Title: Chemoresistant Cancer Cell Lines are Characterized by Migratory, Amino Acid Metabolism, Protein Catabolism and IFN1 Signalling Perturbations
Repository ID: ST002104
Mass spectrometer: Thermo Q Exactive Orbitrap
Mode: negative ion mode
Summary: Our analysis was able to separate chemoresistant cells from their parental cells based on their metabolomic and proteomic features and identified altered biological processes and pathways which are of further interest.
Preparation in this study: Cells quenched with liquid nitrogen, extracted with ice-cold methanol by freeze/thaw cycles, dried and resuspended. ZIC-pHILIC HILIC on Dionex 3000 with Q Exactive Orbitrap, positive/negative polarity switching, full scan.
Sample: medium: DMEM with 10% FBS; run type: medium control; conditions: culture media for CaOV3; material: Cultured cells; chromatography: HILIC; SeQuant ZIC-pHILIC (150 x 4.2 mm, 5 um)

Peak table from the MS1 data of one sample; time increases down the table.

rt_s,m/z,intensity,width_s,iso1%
394,137.0240,2.2e5,21,-
394,582.3400,2.0e5,48,-
394,91.9390,4.3e5,41,-
394,391.7646,4.3e5,47,-
394,317.8076,4.0e5,46,-
394,763.5596,2.1e5,26,-
394,309.7833,2.0e5,65,-
395,379.7467,1.9e6,74,-
395,209.8874,1.8e5,7,-
396,873.6684,1.8e5,9,-
397,230.7659,2.1e5,23,-
399,473.6313,3.7e5,135,-
399,477.6807,3.0e5,29,-
399,479.6805,2.7e5,25,-
399,581.5708,2.2e5,35,-
399,157.8744,2.1e5,11,-
399,214.9028,1.9e5,15,-
399,167.0575,1.8e5,34,-
399,407.7419,1.7e5,37,-
400,89.0242,1.2e6,26,-
401,466.6810,3.1e5,58,-
402,456.6616,7.5e5,75,-
403,203.8534,2.1e5,11,-
404,280.7676,2.3e5,29,-
404,468.6795,8.4e5,56,-
404,173.8694,4.9e5,78,-
404,207.8648,4.2e5,31,-
404,260.8038,4.0e5,78,-
404,562.5644,2.0e5,18,-
405,278.7702,3.0e5,62,-
405,484.6918,2.9e5,22,-
406,291.8179,2.0e5,63,-
407,385.7330,3.0e5,43,40
407,128.9171,1.9e5,18,-
408,98.9335,1.6e6,26,-
408,155.0710,1.9e5,6,-
409,294.1790,2.9e5,47,-
409,587.2010,1.9e5,28,-
410,274.8173,2.0e5,33,-
411,299.8146,1.8e6,64,-
411,381.7445,1.2e6,72,-
411,242.1756,4.1e5,22,-
411,480.6221,2.8e5,83,-
411,272.8210,2.2e5,48,-
412,395.7145,1.1e6,61,-
412,312.7759,7.3e5,66,-
412,212.8802,5.9e5,82,-
412,390.7476,5.5e5,39,-
412,395.7593,5.1e5,63,-
412,492.6381,2.6e5,22,-
412,482.6947,2.4e5,61,-
412,230.7658,2.1e5,16,-
412,317.1393,1.8e5,18,-
412,391.7276,1.7e5,7,-
413,486.6448,1.1e6,55,-
413,301.8128,8.1e5,61,-
413,556.3240,6.6e5,56,-
413,385.2337,5.2e5,27,-
413,579.5742,4.5e5,49,-
413,378.7277,4.0e5,36,-
413,545.5947,3.9e5,48,-
413,316.8110,3.3e5,38,-
413,309.1726,2.8e5,29,-
414,180.8715,8.2e5,84,-
414,154.0870,5.9e5,21,-
414,484.6482,5.1e5,43,-
414,307.7608,3.7e5,50,-
414,302.7955,2.8e5,67,-
414,497.6710,2.2e5,16,-
415,315.8092,8.5e5,38,-
415,313.8114,6.3e5,53,-
415,299.7959,5.3e5,65,-
415,171.1387,3.3e5,31,-
415,318.8091,3.1e5,67,-
415,333.0909,3.1e5,12,-
415,717.4827,2.9e5,37,-
415,585.2030,2.1e5,33,-
415,287.7970,1.4e6,99,-
415,388.7485,7.7e5,39,-
415,549.2699,5.2e5,17,-
415,552.5965,3.7e5,19,-
415,475.6813,1.7e5,18,-
416,116.9339,9.5e5,248,-
416,463.6633,8.6e5,40,-
416,401.7060,7.9e5,60,-
416,490.6392,6.2e5,56,-
416,381.2027,4.2e5,43,-
416,666.5090,3.1e5,28,-
416,556.5927,2.5e5,31,-
416,238.1273,1.9e5,12,-
417,114.9359,2.0e6,142,-
417,406.7396,5.9e5,22,-
417,392.7240,4.7e5,22,-
417,581.5263,4.6e5,16,-
417,143.1074,4.5e5,47,-
417,554.5945,4.3e5,25,-
417,551.2698,2.8e5,17,-
417,573.5812,2.7e5,23,-
417,557.6116,2.3e5,26,-
417,557.3281,2.2e5,31,-
